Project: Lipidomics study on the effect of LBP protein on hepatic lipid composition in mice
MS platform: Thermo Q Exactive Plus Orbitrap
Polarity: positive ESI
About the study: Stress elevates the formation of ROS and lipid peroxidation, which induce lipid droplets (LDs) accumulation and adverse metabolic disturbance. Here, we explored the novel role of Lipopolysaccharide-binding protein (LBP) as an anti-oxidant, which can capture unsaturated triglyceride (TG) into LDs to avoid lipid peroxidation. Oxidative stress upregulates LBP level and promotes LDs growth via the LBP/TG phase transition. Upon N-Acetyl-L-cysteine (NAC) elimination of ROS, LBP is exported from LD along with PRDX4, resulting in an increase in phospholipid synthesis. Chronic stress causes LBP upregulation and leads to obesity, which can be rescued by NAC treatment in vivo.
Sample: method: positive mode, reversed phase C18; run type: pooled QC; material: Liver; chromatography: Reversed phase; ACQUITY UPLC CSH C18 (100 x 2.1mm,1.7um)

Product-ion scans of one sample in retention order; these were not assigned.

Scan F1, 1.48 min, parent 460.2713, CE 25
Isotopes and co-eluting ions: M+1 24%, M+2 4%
107.0863=13
111.0449=12
119.0863=999
129.0552=29
133.0658=15
135.0810=244
147.0655=30
281.1390=60
313.2760=14
415.2129=112

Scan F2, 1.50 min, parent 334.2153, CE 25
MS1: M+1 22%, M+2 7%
110.9254=42
148.0791=35
227.0745=84
334.2115=999

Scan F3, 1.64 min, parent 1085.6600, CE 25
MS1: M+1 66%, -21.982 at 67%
86.0960=230
104.1064=240
105.1096=12
146.9823=656
184.0744=48
198.0896=43
337.2748=122
359.2562=57
361.2741=50
383.2564=171
457.2299=14
483.2497=742
507.2498=870
516.3087=15
531.2523=13
532.2535=13
534.3552=14
542.3234=999
558.3594=13
562.2346=10
566.3234=957
590.3229=14
759.2888=11
1085.6569=131

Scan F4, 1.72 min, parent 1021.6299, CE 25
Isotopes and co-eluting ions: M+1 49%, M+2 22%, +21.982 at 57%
86.0971=35
104.1078=182
125.0003=21
146.9821=28
184.0740=999
290.8740=11
337.2740=14
483.2519=24
484.2505=14
490.3801=11
502.3325=65
507.2567=11
520.3416=425
542.3264=19
543.3297=13
544.3419=42

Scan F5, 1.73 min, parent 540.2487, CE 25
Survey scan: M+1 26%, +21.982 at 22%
86.0975=17
89.0607=13
104.1078=130
133.0870=14
136.9410=19
146.9829=25
161.9724=19
179.9830=160
228.9799=10
240.0998=17
250.1254=12
327.2039=11
343.1964=112
361.2087=11
385.2754=19
423.1615=19
479.1890=999
481.2358=74
497.2019=359
520.2166=50
540.2427=158

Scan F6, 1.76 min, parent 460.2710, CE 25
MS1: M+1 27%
90.9217=13
119.0863=999
129.0549=34
133.0654=26
135.0811=238
147.0657=34
184.8543=12
227.0749=38
281.1409=71
281.1707=12
313.2742=36
415.2119=146
425.3274=27

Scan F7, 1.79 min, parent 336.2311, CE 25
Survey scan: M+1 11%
94.4967=229
102.2470=259
106.1034=222
132.5128=270
168.0234=250
231.5657=340
336.2297=999

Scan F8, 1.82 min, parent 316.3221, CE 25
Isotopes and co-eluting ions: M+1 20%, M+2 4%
79.0775=12
79.0834=7
88.0762=6
106.0869=14
298.3112=12
316.3216=999

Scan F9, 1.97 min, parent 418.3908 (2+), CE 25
78.6625=12
104.5934=14
110.2482=11
147.5658=12
182.0823=12
228.7895=25
229.1472=12
291.6065=14
312.3274=22
356.3512=58
377.3784=12
383.2837=18
418.3903=999
788.3901=12

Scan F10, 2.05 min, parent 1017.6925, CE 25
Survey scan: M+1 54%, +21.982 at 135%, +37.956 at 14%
86.0973=47
104.1077=365
105.1111=19
184.0739=999
198.0894=11
258.1101=10
459.2499=21
460.2530=23
461.2560=20
478.3312=64
496.3412=426
504.3453=27
518.3242=18
519.3281=21
520.3318=25
521.3345=13
522.3568=251
1017.6823=97

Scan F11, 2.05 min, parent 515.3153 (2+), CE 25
86.0973=58
104.1078=999
240.1002=28
301.5508=21
313.2743=70
329.6443=14
359.1835=14
449.1996=28
475.2162=25
476.7710=24
478.2602=33
478.3305=178
485.7778=168
515.3148=574
534.2890=56
555.1819=18
614.2556=14
658.2826=21
823.4194=13
867.4448=15
926.5226=85

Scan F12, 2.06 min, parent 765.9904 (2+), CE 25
86.0974=59
104.1078=803
129.5760=10
146.9822=44
184.0741=24
227.3813=15
313.2740=21
386.0601=10
459.2497=760
496.3400=17
510.3542=14
518.3234=999
1013.6569=81

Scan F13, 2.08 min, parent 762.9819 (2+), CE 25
86.0975=52
98.2550=10
104.1078=999
184.0737=84
301.5502=53
313.2729=19
459.2501=13
478.2614=12
478.3302=65
485.7737=39
496.3410=16
515.3145=239
515.3945=16
555.1756=10
658.2874=13
762.9828=187
867.4403=13
926.5189=86
940.5469=19
1029.6102=12
1421.8536=40

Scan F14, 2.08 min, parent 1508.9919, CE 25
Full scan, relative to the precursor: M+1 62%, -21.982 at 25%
86.0973=76
104.1077=913
112.6260=12
129.5761=11
146.9823=11
459.2496=504
510.3575=50
518.3232=999
599.4427=20
924.5602=11
1013.6577=302
1013.9017=13
1508.9777=16

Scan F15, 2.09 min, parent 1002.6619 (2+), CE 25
86.0973=42
104.1078=999
105.1112=26
111.4038=11
111.4595=11
184.0739=159
198.0899=22
226.9333=14
301.5273=11
301.5610=12
313.2743=10
386.0651=17
459.2493=29
478.3315=72
479.3362=13
496.3418=174
497.3459=26
507.3263=14
510.3574=56
518.3229=70
754.9983=30
755.4955=22
757.4039=11
910.5445=28
924.5634=25
1002.6625=266
1013.6439=22
1014.6542=15
1405.8658=27
1406.8799=15

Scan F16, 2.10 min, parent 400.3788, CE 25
81.0703=23
85.0293=999
88.0762=34
100.0909=38
100.0974=21
109.1019=19
144.1017=19
182.8066=19
239.2367=52
271.1535=63
338.3426=389
341.2693=221
382.3669=32

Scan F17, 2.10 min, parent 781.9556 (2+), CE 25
84.2990=20
84.8985=24
86.0974=126
98.1520=22
104.1077=999
105.1111=31
127.5722=25
144.8845=22
146.9826=67
149.7701=25
184.0739=70
223.7296=25
239.8304=21
303.6870=21
313.2749=32
326.9044=25
378.9890=72
459.2499=601
460.2520=59
478.3323=33
518.3231=591
519.3268=68
537.2529=31
550.2564=123
552.5007=23
591.7336=25
653.3608=76
673.2441=86
1044.5880=253
1045.5953=128

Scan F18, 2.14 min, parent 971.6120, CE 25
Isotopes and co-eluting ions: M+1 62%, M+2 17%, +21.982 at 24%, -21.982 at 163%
86.0974=48
104.1078=673
146.9817=31
313.2750=22
459.2499=713
518.3235=999

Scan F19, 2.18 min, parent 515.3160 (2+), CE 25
86.0969=66
97.0382=17
100.4879=17
104.1078=999
115.2532=16
124.0385=19
188.7095=18
191.9042=16
240.0995=33
301.5332=68
313.2749=58
341.4378=17
449.1975=40
454.1795=25
475.2205=17
476.7678=22
478.2607=33
478.3298=185
485.7767=190
515.3138=591
534.2853=60
536.7574=18
614.2542=23
627.0065=20
823.4207=26
926.5268=89

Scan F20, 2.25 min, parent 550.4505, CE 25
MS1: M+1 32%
86.0974=12
104.1078=33
105.1112=11
184.0741=257
185.0773=32
186.0787=23
239.7979=6
242.9857=20
256.2643=206
265.1417=6
321.2063=50
357.7513=6
489.1465=8
494.2384=8
532.4401=28
550.4488=999

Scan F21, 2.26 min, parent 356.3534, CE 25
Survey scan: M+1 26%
89.0848=12
89.0915=8
226.8262=14
227.1281=6
311.2946=18
338.3422=12
356.3530=999

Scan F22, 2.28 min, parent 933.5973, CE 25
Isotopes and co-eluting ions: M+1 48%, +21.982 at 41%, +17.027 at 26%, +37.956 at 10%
104.1075=121
110.9217=31
142.0282=27
155.0112=60
216.0653=58
265.2537=31
282.2820=54
308.2957=45
313.2739=786
339.2900=999
393.2430=73
419.2580=77
436.2846=212
454.2939=314
462.2991=289
480.3091=396
495.8965=25
504.4245=26

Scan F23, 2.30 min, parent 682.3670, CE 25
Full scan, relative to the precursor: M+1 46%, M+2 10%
104.1079=150
184.0727=332
184.1750=73
197.9678=64
208.9105=59
209.8739=64
286.8652=70
463.2210=95
499.3402=247
525.1833=257
581.2443=999
623.3367=142
637.3079=862

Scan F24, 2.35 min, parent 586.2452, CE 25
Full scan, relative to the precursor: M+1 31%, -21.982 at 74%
86.0971=26
98.9846=11
104.1078=229
155.0108=30
157.0161=16
203.0096=22
247.9617=20
262.0817=30
275.9927=32
342.3085=20
343.3134=12
344.3123=18
437.2033=16
459.2498=213
466.2019=142
484.2105=18
494.7541=13
499.2167=21
518.3224=228
525.1917=999
525.2660=14
527.2567=27
540.2388=114

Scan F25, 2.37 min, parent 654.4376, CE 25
86.0975=28
104.1080=58
125.0002=16
184.0740=999
203.0099=15
226.9018=22
244.9115=18
267.9426=11
282.9275=62
293.9611=14
300.9390=71
302.2446=11
355.2851=13
381.3033=12
393.0838=15
459.2489=29
518.3231=27
525.1819=80
534.2018=19
540.2375=32
550.3516=19
550.5600=13
551.2015=14
564.1835=10
581.2449=345
586.2302=16
608.2297=53
637.3076=261
654.4360=89

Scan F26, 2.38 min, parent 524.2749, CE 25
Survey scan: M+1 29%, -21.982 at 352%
86.0973=19
104.1078=238
105.1115=66
106.1130=11
124.9384=10
164.0092=11
167.9803=207
184.0741=350
185.0776=150
185.9916=22
186.0787=103
216.9855=16
234.9960=31
463.2212=999
481.2321=82
506.3537=79
524.2736=766

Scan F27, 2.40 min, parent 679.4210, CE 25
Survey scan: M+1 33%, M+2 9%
104.1076=6
110.9105=6
169.8478=10
169.8646=10
184.0738=24
226.8970=15
572.2831=6
679.4204=999

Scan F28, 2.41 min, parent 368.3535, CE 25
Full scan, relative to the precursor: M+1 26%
114.1183=18
226.9910=53
293.0920=33
309.2799=999
309.3131=15
322.2048=18
340.2161=18
368.3528=590

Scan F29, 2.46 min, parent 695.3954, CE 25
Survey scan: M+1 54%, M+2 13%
178.1155=22
184.0746=48
271.9037=21
278.1304=19
416.1809=48
695.3945=999

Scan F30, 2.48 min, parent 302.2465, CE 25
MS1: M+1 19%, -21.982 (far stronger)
123.1180=29
203.1797=35
260.2174=32
267.1966=63
284.2952=94
302.2460=999
